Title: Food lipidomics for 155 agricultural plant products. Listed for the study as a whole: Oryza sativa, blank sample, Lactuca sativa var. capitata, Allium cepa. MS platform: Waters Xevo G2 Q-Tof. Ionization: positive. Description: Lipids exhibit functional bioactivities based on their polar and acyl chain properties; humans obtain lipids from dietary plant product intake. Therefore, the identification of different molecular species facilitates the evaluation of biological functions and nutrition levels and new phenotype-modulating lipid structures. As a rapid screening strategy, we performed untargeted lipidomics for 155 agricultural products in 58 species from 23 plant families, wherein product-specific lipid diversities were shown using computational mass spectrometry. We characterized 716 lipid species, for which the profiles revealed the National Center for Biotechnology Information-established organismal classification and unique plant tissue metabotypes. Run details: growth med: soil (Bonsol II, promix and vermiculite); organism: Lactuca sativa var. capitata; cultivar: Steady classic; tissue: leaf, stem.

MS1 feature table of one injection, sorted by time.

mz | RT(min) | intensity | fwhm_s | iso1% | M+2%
125.1080 | 12.12 | 3.4e2 | 3 | - | -
149.9296 | 12.13 | 9.9e2 | 2 | - | -
673.4792 | 12.13 | 3.1e2 | 2 | - | -
690.5029 | 12.13 | 9.3e2 | 4 | - | -
712.4891 | 12.14 | 7.5e2 | 3 | - | -
125.1039 | 12.14 | 5.6e2 | 1 | - | -
111.0938 | 12.14 | 3.2e2 | 4 | - | -
391.2829 | 12.14 | 1.5e3 | 9 | - | -
919.9277 | 12.14 | 4.4e2 | 2 | - | -
715.4990 | 12.15 | 4.4e2 | 2 | - | -
209.0816 | 12.15 | 3.8e2 | 2 | - | -
171.1410 | 12.15 | 3.6e2 | 2 | - | -
149.0240 | 12.16 | 9.5e2 | 4 | - | -
409.3828 | 12.16 | 6.8e2 | 8 | - | -
871.5679 | 12.16 | 4.7e2 | 2 | - | -
948.9202 | 12.16 | 4.6e2 | 3 | - | -
207.1598 | 12.16 | 4.3e2 | 2 | - | -
523.4974 | 12.16 | 4.1e2 | 1 | - | -
392.2916 | 12.17 | 4.7e2 | 2 | - | -
536.4363 | 12.17 | 4.0e2 | 6 | - | -
695.4560 | 12.17 | 4.4e2 | 1 | 46 | -
427.3841 | 12.18 | 3.2e2 | 2 | - | -
714.5096 | 12.18 | 1.1e3 | 3 | 30 | -
782.5607 | 12.18 | 3.6e2 | 1 | - | -
129.0658 | 12.18 | 3.0e2 | 2 | - | -
690.5098 | 12.19 | 1.2e3 | 15 | 29 | 18
149.9324 | 12.19 | 1.1e3 | 5 | - | -
871.5582 | 12.19 | 8.0e2 | 2 | - | -
893.5537 | 12.19 | 5.9e2 | 2 | - | -
139.1284 | 12.20 | 5.6e2 | 3 | - | -
759.5741 | 12.20 | 4.1e2 | 2 | - | -
392.2835 | 12.20 | 3.4e2 | 3 | - | -
409.3786 | 12.20 | 5.9e2 | 2 | - | -
188.9574 | 12.21 | 8.4e2 | 2 | - | -
190.9560 | 12.22 | 6.3e2 | 4 | - | -
714.4984 | 12.22 | 9.8e2 | 4 | - | -
169.1351 | 12.22 | 5.8e2 | 1 | - | -
948.9285 | 12.23 | 6.4e2 | 2 | - | -
171.1527 | 12.23 | 4.0e2 | 1 | - | -
241.2103 | 12.23 | 4.4e2 | 2 | - | -
147.9348 | 12.24 | 8.4e2 | 4 | - | -
409.3849 | 12.24 | 4.1e2 | 3 | - | -
893.5537 | 12.24 | 3.8e2 | 2 | - | -
871.5765 | 12.24 | 8.9e2 | 9 | - | -
717.4455 | 12.25 | 3.5e2 | 2 | - | -
713.4865 | 12.25 | 5.1e2 | 1 | - | -
716.5170 | 12.25 | 4.8e2 | 4 | - | -
279.1612 | 12.25 | 4.0e2 | 2 | - | -
188.9605 | 12.26 | 1.0e3 | 3 | - | -
712.4945 | 12.26 | 7.3e2 | 3 | - | -
715.5156 | 12.26 | 4.4e2 | 4 | - | -
872.5870 | 12.26 | 4.3e2 | 3 | - | -
183.1482 | 12.26 | 3.1e2 | 2 | - | -
149.0246 | 12.27 | 9.0e2 | 5 | - | -
170.1271 | 12.27 | 6.7e2 | 2 | - | -
409.3787 | 12.27 | 4.4e2 | 3 | - | -
893.5254 | 12.27 | 4.2e2 | 5 | - | -
713.4912 | 12.28 | 6.9e2 | 3 | - | -
450.3598 | 12.28 | 4.5e2 | 2 | - | -
535.4162 | 12.28 | 3.5e2 | 3 | - | -
128.1072 | 12.29 | 5.2e2 | 3 | - | -
409.3837 | 12.29 | 4.0e2 | 2 | - | -
139.1219 | 12.29 | 3.7e2 | 6 | - | -
118.0854 | 12.29 | 3.0e2 | 1 | - | -
171.1294 | 12.30 | 3.9e2 | 2 | - | -
279.1504 | 12.30 | 5.9e2 | 2 | - | -
695.4676 | 12.30 | 4.7e2 | 3 | - | -
147.9311 | 12.30 | 1.0e3 | 10 | - | -
183.1503 | 12.30 | 5.9e2 | 2 | - | -
716.5050 | 12.30 | 3.3e2 | 3 | - | -
872.5676 | 12.30 | 3.2e2 | 2 | - | -
719.4292 | 12.31 | 3.1e2 | 2 | - | -
169.1354 | 12.31 | 6.0e2 | 3 | - | -
392.2880 | 12.32 | 4.8e2 | 5 | - | -
241.2005 | 12.32 | 3.8e2 | 3 | - | -
151.1262 | 12.32 | 3.1e2 | 2 | - | -
129.1043 | 12.32 | 3.9e2 | 10 | - | -
183.1449 | 12.33 | 4.6e2 | 3 | - | -
696.4723 | 12.33 | 3.0e2 | 2 | - | -
894.5383 | 12.33 | 3.1e2 | 2 | - | -
715.4872 | 12.34 | 4.7e2 | 3 | - | -
536.4347 | 12.34 | 4.4e2 | 9 | - | -
155.1112 | 12.34 | 3.6e2 | 2 | - | -
207.1603 | 12.35 | 3.6e2 | 6 | - | -
714.5122 | 12.36 | 7.2e2 | 5 | - | -
118.0843 | 12.36 | 4.6e2 | 2 | - | -
695.4656 | 12.36 | 4.3e2 | 2 | - | -
782.5709 | 12.36 | 3.2e2 | 1 | - | -
872.5852 | 12.36 | 3.0e2 | 2 | - | -
169.1318 | 12.37 | 8.9e2 | 4 | - | -
128.1098 | 12.37 | 3.0e2 | 4 | - | -
690.4899 | 12.38 | 8.7e2 | 4 | - | -
691.5085 | 12.38 | 3.8e2 | 5 | - | -
575.5051 | 12.38 | 3.6e2 | 2 | - | -
673.4740 | 12.38 | 3.4e2 | 1 | - | -
695.4524 | 12.38 | 4.3e2 | 2 | 55 | -
149.0242 | 12.39 | 7.9e2 | 4 | - | -
139.1214 | 12.39 | 3.1e2 | 2 | - | -
719.4607 | 12.40 | 4.2e2 | 3 | - | -
893.5435 | 12.40 | 3.6e2 | 4 | - | -
